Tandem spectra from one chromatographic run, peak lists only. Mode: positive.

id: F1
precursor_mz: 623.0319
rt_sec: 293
mz: [331.9550,393.9716,413.9775,415.9724,455.9881,475.9942,477.9894,540.0063,558.0169,623.0323]
i: [131,240,129,144,207,210,375,999,345,963]

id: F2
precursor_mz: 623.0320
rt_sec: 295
mz: [393.9697,413.9749,415.9715,455.9869,475.9931,477.9885,540.0048,541.0078,558.0159,623.0310]
i: [221,159,125,204,227,397,999,128,325,854]

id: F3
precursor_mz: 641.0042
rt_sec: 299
mz: [112.9908,211.1239,293.9749,349.8316,411.0212,511.1221,518.0007,537.0014,548.9411,602.0247]
i: [236,194,286,175,172,233,186,219,205,999]

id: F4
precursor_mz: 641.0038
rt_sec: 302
mz: [131.0280,156.9939,158.1134,237.1545,476.7933,582.0113,602.0175,603.0132,622.0163,637.9880]
i: [111,123,125,110,97,170,999,151,151,114]

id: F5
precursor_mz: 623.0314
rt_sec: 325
mz: [331.9541,393.9715,413.9771,415.9740,455.9873,475.9942,477.9905,540.0071,558.0180,623.0317]
i: [119,248,140,156,224,240,408,999,346,914]

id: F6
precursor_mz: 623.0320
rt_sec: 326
mz: [331.9530,393.9696,413.9755,455.9866,475.9934,477.9890,540.0054,541.0081,558.0161,623.0311]
i: [138,213,141,201,210,390,999,132,323,870]

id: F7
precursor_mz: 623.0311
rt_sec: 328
mz: [331.9528,393.9701,413.9774,415.9724,455.9875,475.9927,477.9891,540.0056,558.0163,623.0316]
i: [110,242,154,135,206,234,380,999,330,894]

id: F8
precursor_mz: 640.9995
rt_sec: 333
mz: [97.9957,277.1106,329.9489,352.9613,355.2176,513.0594,540.0208,553.0843,602.0309,603.0435]
i: [311,407,315,277,277,273,298,281,999,332]

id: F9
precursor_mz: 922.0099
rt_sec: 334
mz: [214.9625,215.0677,225.1063,305.0640,349.0306,357.2054,418.1194,471.2116,738.0594,922.0118]
i: [57,57,63,56,60,55,70,65,62,999]

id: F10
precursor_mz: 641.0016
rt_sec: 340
mz: [124.0114,256.1141,285.1926,313.2843,347.1794,369.2697,385.2279,393.9681,602.0247,639.0310]
i: [241,234,217,303,207,210,317,248,999,203]

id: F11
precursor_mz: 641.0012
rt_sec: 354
mz: [273.0798,341.1628,371.1683,446.1683,455.9547,540.9988,582.0222,602.0339]
i: [658,439,455,495,503,479,430,999]

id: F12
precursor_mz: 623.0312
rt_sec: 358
mz: [393.9717,413.9784,415.9729,455.9880,475.9937,477.9894,540.0059,541.0098,558.0174,623.0309]
i: [255,147,132,223,235,399,999,125,346,909]

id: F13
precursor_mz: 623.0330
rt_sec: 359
mz: [393.9687,413.9763,415.9726,455.9877,475.9930,477.9879,540.0056,541.0083,558.0154,623.0319]
i: [211,136,137,200,229,387,999,105,307,914]

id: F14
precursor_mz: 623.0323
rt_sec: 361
mz: [331.9543,393.9716,413.9777,415.9744,455.9890,475.9942,477.9898,540.0068,558.0173,623.0331]
i: [119,231,142,138,222,210,409,999,326,900]

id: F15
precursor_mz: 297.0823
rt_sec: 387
mz: [225.0429,226.0423,265.0199,266.9987,267.9995,269.0003,281.0521,283.0304,284.0312,285.0276]
i: [323,78,185,443,123,87,174,999,251,125]

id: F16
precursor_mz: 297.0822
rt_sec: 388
mz: [225.0416,265.0195,266.0197,266.9995,267.9998,268.9998,281.0499,283.0307,284.0296,285.0283]
i: [285,105,75,516,149,87,116,999,242,176]

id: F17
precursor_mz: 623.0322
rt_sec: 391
mz: [331.9534,393.9716,413.9770,415.9731,455.9871,475.9934,477.9900,540.0068,558.0167,623.0321]
i: [112,218,152,133,227,224,400,999,358,968]

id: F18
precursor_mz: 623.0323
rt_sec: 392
mz: [331.9540,393.9696,413.9775,415.9719,455.9873,475.9930,477.9897,540.0051,558.0157,623.0314]
i: [111,222,143,134,192,220,377,999,321,836]

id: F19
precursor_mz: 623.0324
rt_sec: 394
mz: [331.9539,393.9708,413.9777,415.9718,455.9860,475.9942,477.9889,540.0063,558.0174,623.0316]
i: [116,219,148,129,184,232,402,999,317,929]

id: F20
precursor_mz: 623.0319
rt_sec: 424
mz: [393.9705,413.9758,415.9724,455.9869,475.9933,477.9886,540.0056,541.0092,558.0157,623.0309]
i: [217,161,153,208,224,399,999,118,333,889]

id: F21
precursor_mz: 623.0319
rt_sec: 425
mz: [393.9706,413.9765,415.9724,455.9868,475.9922,477.9884,540.0052,541.0070,558.0145,623.0315]
i: [216,146,136,185,219,351,999,103,302,879]

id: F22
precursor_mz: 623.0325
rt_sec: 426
mz: [393.9699,413.9779,415.9715,455.9876,475.9931,477.9890,540.0068,541.0087,558.0168,623.0318]
i: [228,134,144,200,233,372,999,120,331,931]

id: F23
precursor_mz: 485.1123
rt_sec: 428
mz: [223.0656,224.0657,225.0496,226.0441,227.0421,299.0644,300.0638,301.0621,302.0598,485.1150]
i: [73,43,84,57,127,59,55,137,53,999]

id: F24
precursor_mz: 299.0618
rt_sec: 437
mz: [225.0432,226.0422,265.0205,266.9987,268.0015,281.0522,283.0310,284.0315,285.0287,299.0621]
i: [300,104,109,591,141,137,999,332,125,950]

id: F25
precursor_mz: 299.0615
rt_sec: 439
mz: [225.0419,227.0229,265.0226,266.9978,267.9997,268.9949,283.0290,284.0311,285.0259,299.0598]
i: [326,133,167,513,110,105,664,283,124,999]

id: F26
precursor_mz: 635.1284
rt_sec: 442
mz: [215.1394,223.0637,225.0568,227.0501,293.1488,299.0602,301.0567,375.0764,633.4579,635.1309]
i: [53,85,51,47,47,45,122,47,212,999]

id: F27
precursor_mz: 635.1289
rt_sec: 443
mz: [223.0656,225.0421,285.0177,285.1708,299.0626,300.0681,301.0587,357.0651,359.0387,635.1252]
i: [111,79,73,70,71,95,175,62,62,999]

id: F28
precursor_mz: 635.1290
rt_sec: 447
mz: [223.0612,225.0620,226.0379,285.0084,299.0614,300.0624,301.0571,355.0669,357.0680,635.1283]
i: [83,38,52,47,54,38,48,76,108,999]

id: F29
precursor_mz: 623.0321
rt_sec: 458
mz: [393.9700,413.9761,415.9720,455.9876,475.9950,477.9902,540.0062,541.0090,558.0174,623.0334]
i: [247,142,130,201,242,396,999,123,326,946]

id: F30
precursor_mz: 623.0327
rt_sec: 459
mz: [331.9546,393.9707,413.9779,415.9724,455.9888,475.9940,477.9901,540.0070,558.0168,623.0336]
i: [140,233,143,158,192,263,415,999,334,853]

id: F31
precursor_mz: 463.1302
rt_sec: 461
mz: [149.0456,167.0556,225.0428,285.0119,341.0183,343.0032,343.9989,344.9784,359.0269,360.0330]
i: [224,999,647,162,246,338,225,283,779,263]

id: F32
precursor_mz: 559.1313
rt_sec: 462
mz: [223.0629,225.0459,227.0398,287.0070,299.0613,300.0610,301.0587,357.0667,358.0679,559.1299]
i: [79,80,60,52,56,48,87,96,46,999]

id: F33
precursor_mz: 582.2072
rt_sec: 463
mz: [167.0558,223.0630,225.0429,285.0104,299.0613,300.0621,301.0580,355.0692,356.0683,359.0270]
i: [391,646,269,406,999,420,377,780,182,181]

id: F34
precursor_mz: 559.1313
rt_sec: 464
mz: [223.0639,225.0454,226.0458,227.0414,287.0074,299.0629,300.0622,301.0607,357.0678,559.1310]
i: [83,108,67,80,81,74,59,117,111,999]

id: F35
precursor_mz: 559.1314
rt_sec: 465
mz: [225.0583,226.0420,227.0353,287.0095,299.0605,300.0625,301.0614,302.0585,357.0671,559.1357]
i: [150,90,92,99,83,127,128,82,104,999]

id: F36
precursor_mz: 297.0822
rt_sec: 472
mz: [225.0426,226.0432,248.9893,265.0182,267.0000,267.9977,281.0490,283.0308,284.0299,285.0288]
i: [290,78,73,135,484,146,157,999,237,151]

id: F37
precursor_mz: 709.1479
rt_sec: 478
mz: [223.0646,225.0435,225.0554,299.0650,300.0667,355.0738,356.0698,357.0641,431.0917,709.1518]
i: [68,56,59,93,59,77,66,142,58,999]

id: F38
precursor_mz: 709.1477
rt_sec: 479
mz: [223.0658,225.0604,301.0587,355.0678,357.0675,358.0623,359.0309,361.0252,496.2698,709.1509]
i: [95,56,94,98,78,62,68,120,43,999]

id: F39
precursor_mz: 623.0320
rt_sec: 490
mz: [393.9699,413.9775,415.9721,455.9872,475.9942,477.9892,540.0067,541.0082,558.0166,623.0314]
i: [239,137,139,208,267,399,999,134,321,920]

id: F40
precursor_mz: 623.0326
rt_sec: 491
mz: [393.9701,413.9779,415.9725,455.9877,475.9933,477.9901,540.0062,541.0079,558.0170,623.0321]
i: [276,156,165,227,257,416,999,121,362,940]

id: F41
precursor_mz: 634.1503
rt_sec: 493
mz: [223.0636,225.0586,287.0074,301.0600,355.0701,356.0714,357.0679,358.0685,359.0657,634.1506]
i: [52,49,45,55,40,54,112,84,40,999]

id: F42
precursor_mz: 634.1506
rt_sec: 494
mz: [223.0634,224.0640,287.0065,299.0603,300.0604,301.0592,356.0690,357.0678,358.0676,634.1493]
i: [98,70,80,70,76,103,88,145,110,999]

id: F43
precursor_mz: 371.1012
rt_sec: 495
mz: [167.0533,225.0448,267.0051,268.9731,283.0358,285.0104,286.0083,299.0612,300.0597,303.0182]
i: [118,113,106,140,211,999,321,396,171,269]

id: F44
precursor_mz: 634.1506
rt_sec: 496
mz: [167.0554,223.0614,225.0438,299.0622,301.0612,356.0745,357.0640,358.0706,359.0265,634.1489]
i: [253,164,135,119,197,111,165,159,115,999]

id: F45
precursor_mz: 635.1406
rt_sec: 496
mz: [167.0552,174.0682,227.0370,287.0075,289.0074,299.0630,356.0663,357.0596,633.1492,635.1457]
i: [80,47,68,53,55,49,45,47,999,703]

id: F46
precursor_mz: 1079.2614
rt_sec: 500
mz: [299.0588,355.0714,356.0669,357.0677,360.0255,361.0276,371.0987,430.0803,1077.2581,1079.2617]
i: [266,340,220,358,202,220,256,186,763,999]

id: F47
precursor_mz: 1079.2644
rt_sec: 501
mz: [299.0688,300.0671,301.0634,355.0688,356.0676,357.0605,359.0306,373.0877,1077.2657,1079.2662]
i: [319,242,235,280,316,360,281,244,999,796]

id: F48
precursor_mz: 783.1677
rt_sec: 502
mz: [184.0725,223.0615,299.0634,301.0569,355.0691,356.0742,357.0664,359.0284,431.0891,783.1713]
i: [126,190,258,117,180,118,226,143,99,999]

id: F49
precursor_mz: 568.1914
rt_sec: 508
mz: [167.0556,223.0636,225.0432,237.0790,238.0809,285.0095,299.0607,300.0631,301.0597,355.0683]
i: [238,420,407,968,221,269,999,250,160,463]

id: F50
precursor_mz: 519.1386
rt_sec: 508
mz: [167.0554,223.0633,225.0425,239.0951,281.0508,283.0299,299.0611,300.0624,301.0573,344.9757]
i: [476,85,249,103,166,107,999,235,95,205]

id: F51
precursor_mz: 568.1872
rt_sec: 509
mz: [167.0572,223.0630,225.0445,237.0795,238.0765,281.0514,285.0079,299.0606,300.0576,355.0710]
i: [254,432,506,949,263,190,393,999,280,417]

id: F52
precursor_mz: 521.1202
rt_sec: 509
mz: [167.0543,223.0634,225.0431,226.0431,281.0529,299.0612,300.0608,301.0555,344.9752,418.9946]
i: [247,468,893,168,113,999,242,110,156,78]

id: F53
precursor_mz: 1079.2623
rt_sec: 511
mz: [299.0643,355.0710,356.0713,357.0657,359.0290,371.0991,373.0979,431.0879,1077.2626,1079.2631]
i: [264,532,337,525,343,261,308,365,986,999]

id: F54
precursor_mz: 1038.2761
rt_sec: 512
mz: [167.0555,225.0445,239.0952,299.0608,300.0667,355.0711,356.0695,359.0287,415.0382,429.0881]
i: [478,482,942,999,241,861,457,573,222,255]

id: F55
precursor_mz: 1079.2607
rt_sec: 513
mz: [167.0568,299.0606,355.0695,356.0700,357.0666,371.1017,373.0984,429.0853,1077.2673,1079.2684]
i: [279,337,710,424,641,285,311,411,999,795]

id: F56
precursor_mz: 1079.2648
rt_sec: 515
mz: [299.0625,355.0700,356.0685,357.0689,359.0287,371.1031,373.0980,429.0893,1077.2617,1079.2649]
i: [509,801,592,464,262,354,293,267,940,999]

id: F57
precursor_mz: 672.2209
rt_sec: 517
mz: [147.0651,167.0549,239.0933,299.0695,355.0714,401.9824,415.0318,418.9939,474.9956,476.9961]
i: [141,999,191,249,186,171,204,224,178,196]

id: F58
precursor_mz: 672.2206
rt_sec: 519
mz: [167.0553,225.0426,239.0947,240.0956,343.0150,357.0678,359.0290,360.0286,361.0266,362.0269]
i: [381,357,306,169,180,210,667,519,999,310]

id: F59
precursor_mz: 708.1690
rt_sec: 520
mz: [223.0635,225.0586,299.0630,301.0595,355.0699,356.0702,357.0681,358.0685,361.0268,708.1691]
i: [74,64,77,89,79,102,159,84,91,999]

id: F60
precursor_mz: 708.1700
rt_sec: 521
mz: [223.0637,225.0609,300.0638,301.0570,356.0706,357.0675,358.0691,359.0286,361.0273,708.1680]
i: [178,104,162,189,101,247,131,124,146,999]

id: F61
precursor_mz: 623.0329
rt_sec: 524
mz: [331.9538,393.9697,413.9774,455.9873,475.9930,477.9889,540.0057,541.0070,558.0149,623.0317]
i: [135,238,144,200,225,394,999,136,321,897]

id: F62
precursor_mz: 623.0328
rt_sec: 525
mz: [393.9702,413.9765,415.9725,455.9871,475.9940,477.9884,540.0057,541.0088,558.0154,623.0317]
i: [232,175,158,217,238,458,999,152,365,959]

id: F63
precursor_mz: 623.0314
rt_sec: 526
mz: [331.9547,393.9716,413.9760,415.9747,455.9876,475.9936,477.9882,540.0053,558.0154,623.0311]
i: [125,235,138,149,194,223,381,999,339,909]

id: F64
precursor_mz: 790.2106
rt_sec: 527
mz: [111.0432,184.0749,201.1121,299.0608,313.2364,314.2457,355.0735,401.2171,535.3337,681.3708]
i: [355,999,519,423,688,364,358,320,318,358]

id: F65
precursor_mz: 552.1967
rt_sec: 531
mz: [223.0642,225.0433,239.0967,285.0096,299.0620,300.0612,355.0698,356.0707,359.0283,550.6266]
i: [734,890,276,501,999,230,704,282,199,223]

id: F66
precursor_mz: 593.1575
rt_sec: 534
mz: [167.0547,225.0423,239.0949,285.0092,299.0616,300.0613,303.0203,355.0693,356.0716,418.9947]
i: [380,310,577,887,999,197,270,823,237,224]

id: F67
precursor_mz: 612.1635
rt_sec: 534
mz: [223.0635,224.0644,225.0431,285.0088,299.0617,300.0614,301.0587,355.0698,356.0708,357.0690]
i: [679,139,547,174,999,260,136,591,211,117]

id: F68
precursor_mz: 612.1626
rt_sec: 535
mz: [223.0633,224.0644,225.0436,285.0117,299.0623,300.0628,301.0599,355.0692,356.0720,357.0679]
i: [815,159,609,148,999,283,133,554,216,121]

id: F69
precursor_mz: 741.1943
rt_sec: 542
mz: [167.0551,225.0426,239.0946,281.0508,299.0612,300.0619,355.0699,359.0280,360.0285,415.0362]
i: [360,215,305,185,999,252,174,536,160,242]

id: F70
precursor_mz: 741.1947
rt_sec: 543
mz: [167.0547,225.0426,239.0946,299.0613,300.0619,344.9765,355.0700,359.0281,360.0296,415.0365]
i: [452,247,318,999,243,189,142,506,153,182]

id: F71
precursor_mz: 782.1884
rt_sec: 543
mz: [223.0628,299.0618,300.0623,301.0589,355.0681,356.0692,357.0674,358.0679,361.0252,782.1859]
i: [88,121,81,109,159,153,218,95,111,999]

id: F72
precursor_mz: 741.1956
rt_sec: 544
mz: [167.0547,225.0422,239.0956,299.0613,300.0641,344.9737,355.0693,359.0306,360.0278,415.0371]
i: [583,273,408,999,276,192,158,545,211,180]

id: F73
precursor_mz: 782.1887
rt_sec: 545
mz: [223.0614,299.0613,300.0603,301.0581,355.0732,356.0689,357.0670,358.0692,361.0275,782.1890]
i: [163,268,139,233,163,260,293,173,126,999]

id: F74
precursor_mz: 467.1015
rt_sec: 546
mz: [168.0589,223.0691,224.0624,225.0486,227.0364,283.0272,360.0239,361.0325,363.0315,467.1008]
i: [17,14,26,22,20,14,18,44,16,999]

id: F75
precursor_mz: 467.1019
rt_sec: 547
mz: [119.0831,167.0534,168.0505,201.0884,223.0576,225.0456,252.0872,324.9875,361.0318,467.1033]
i: [23,31,22,20,28,20,20,20,45,999]

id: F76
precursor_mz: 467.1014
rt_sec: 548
mz: [135.0835,163.9096,195.0968,195.1728,205.0439,271.1676,351.2256,467.1046]
i: [74,67,63,66,53,54,58,999]

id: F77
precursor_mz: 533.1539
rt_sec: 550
mz: [181.0698,223.0674,225.0425,226.0409,237.0794,238.0800,239.0909,241.0401,259.0448,311.0974]
i: [98,133,402,182,999,330,195,142,92,169]

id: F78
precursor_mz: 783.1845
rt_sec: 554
mz: [147.1093,167.0529,227.0486,239.0972,241.0894,317.2494,358.0691,422.9823,781.1848,783.1834]
i: [62,164,73,88,82,62,78,67,999,637]

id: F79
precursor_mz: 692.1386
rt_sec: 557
mz: [223.0648,224.0657,225.0558,227.0432,299.0659,300.0627,301.0603,356.0711,358.0681,692.1390]
i: [98,85,82,76,106,80,147,86,82,999]

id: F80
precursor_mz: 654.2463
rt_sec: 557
mz: [167.0558,225.0421,226.0450,239.0934,240.0950,299.0620,300.0591,301.0605,355.0704,371.1058]
i: [933,999,470,816,280,468,470,372,252,259]

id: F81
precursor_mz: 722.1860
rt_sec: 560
mz: [237.0795,238.0799,239.0741,299.0605,355.0712,356.0732,357.0673,358.0679,361.0264,722.1867]
i: [999,429,408,493,370,529,590,416,424,804]

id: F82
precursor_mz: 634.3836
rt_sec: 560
mz: [234.9390,252.9495,253.9487,254.9471,276.9848]
i: [158,999,144,97,92]

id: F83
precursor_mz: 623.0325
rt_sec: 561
mz: [393.9689,413.9768,415.9703,455.9898,475.9939,477.9889,540.0039,541.0072,558.0171,623.0327]
i: [210,109,141,175,183,425,999,110,337,990]

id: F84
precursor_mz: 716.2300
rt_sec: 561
mz: [167.0554,237.0801,285.0095,299.0610,355.0683,356.0712,359.0280,360.0315,373.0875,429.0970]
i: [268,999,431,723,866,465,628,188,192,250]

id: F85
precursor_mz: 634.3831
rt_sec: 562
mz: [234.9377,252.9498,253.9501,254.9395,276.9842]
i: [117,999,176,98,156]

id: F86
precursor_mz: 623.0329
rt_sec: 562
mz: [331.9549,393.9716,413.9782,415.9769,455.9889,475.9947,477.9911,540.0071,558.0190,623.0336]
i: [135,239,139,137,201,211,351,976,324,999]

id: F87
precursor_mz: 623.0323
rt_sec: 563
mz: [331.9533,393.9708,413.9751,455.9874,475.9946,477.9902,540.0061,541.0107,558.0173,623.0327]
i: [163,226,162,197,238,451,982,149,337,999]

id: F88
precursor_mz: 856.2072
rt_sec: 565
mz: [299.0625,301.0592,355.0695,356.0710,357.0681,358.0687,359.0277,361.0270,373.0981,856.2068]
i: [103,83,214,174,227,96,88,94,77,999]

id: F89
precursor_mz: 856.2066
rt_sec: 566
mz: [299.0624,301.0594,355.0694,356.0700,357.0675,358.0674,359.0286,361.0252,373.0968,856.2062]
i: [105,74,189,167,225,86,76,85,71,999]

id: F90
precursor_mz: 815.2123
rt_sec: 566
mz: [167.0551,225.0425,239.0944,285.0095,299.0610,300.0620,355.0690,356.0700,357.0666,359.0280]
i: [335,236,632,299,842,201,999,330,188,349]

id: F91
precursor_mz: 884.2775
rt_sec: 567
mz: [167.0558,225.0448,299.0616,355.0699,356.0696,357.0679,359.0301,359.0652,543.1174,544.1241]
i: [453,328,776,999,581,946,472,413,434,370]

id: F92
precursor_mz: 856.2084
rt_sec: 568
mz: [223.0636,299.0614,301.0596,355.0707,356.0713,357.0693,358.0699,359.0292,361.0264,856.2075]
i: [112,174,124,245,249,357,130,157,136,999]

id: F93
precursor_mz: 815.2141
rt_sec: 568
mz: [167.0551,225.0461,239.0947,285.0078,299.0597,300.0630,355.0686,356.0690,357.0671,359.0278]
i: [429,207,797,276,999,225,841,278,174,256]

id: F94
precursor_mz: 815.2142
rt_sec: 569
mz: [167.0546,225.0424,239.0953,281.0499,285.0104,299.0620,300.0676,355.0690,356.0658,359.0284]
i: [412,508,664,198,432,744,208,999,219,241]

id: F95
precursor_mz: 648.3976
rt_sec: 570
mz: [234.9410,252.9495,253.9505,254.9496,291.0026]
i: [200,999,120,108,51]

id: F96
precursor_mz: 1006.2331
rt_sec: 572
mz: [223.0613,299.0633,300.0610,355.0656,356.0674,357.0691,360.0307,1003.2353,1004.2448,1006.2229]
i: [150,264,161,178,167,212,161,283,334,999]

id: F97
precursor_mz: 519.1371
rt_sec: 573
mz: [149.0448,167.0555,225.0425,239.0952,281.0518,283.0320,299.0616,300.0618,301.0595,344.9774]
i: [86,454,148,118,155,89,999,244,129,240]

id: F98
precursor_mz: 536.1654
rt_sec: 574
mz: [149.0452,167.0553,239.0954,281.0510,299.0620,300.0625,301.0599,344.9775,359.0286,415.0358]
i: [104,410,122,124,999,239,121,212,113,120]

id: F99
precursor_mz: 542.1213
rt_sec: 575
mz: [167.0542,168.0533,169.0541,299.0600,300.0641,301.0575,302.0613,303.0551,346.9733,542.1210]
i: [27,17,32,26,32,69,47,27,16,999]

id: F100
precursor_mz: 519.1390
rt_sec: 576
mz: [167.0555,225.0436,239.0965,281.0514,283.0311,299.0620,300.0628,301.0604,344.9761,359.0287]
i: [494,107,125,114,134,999,233,145,209,89]

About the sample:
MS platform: maXis
Sample: method: C18 reversed phase LC, maXis Q-TOF, ESI positive; run type: blank
Dataset: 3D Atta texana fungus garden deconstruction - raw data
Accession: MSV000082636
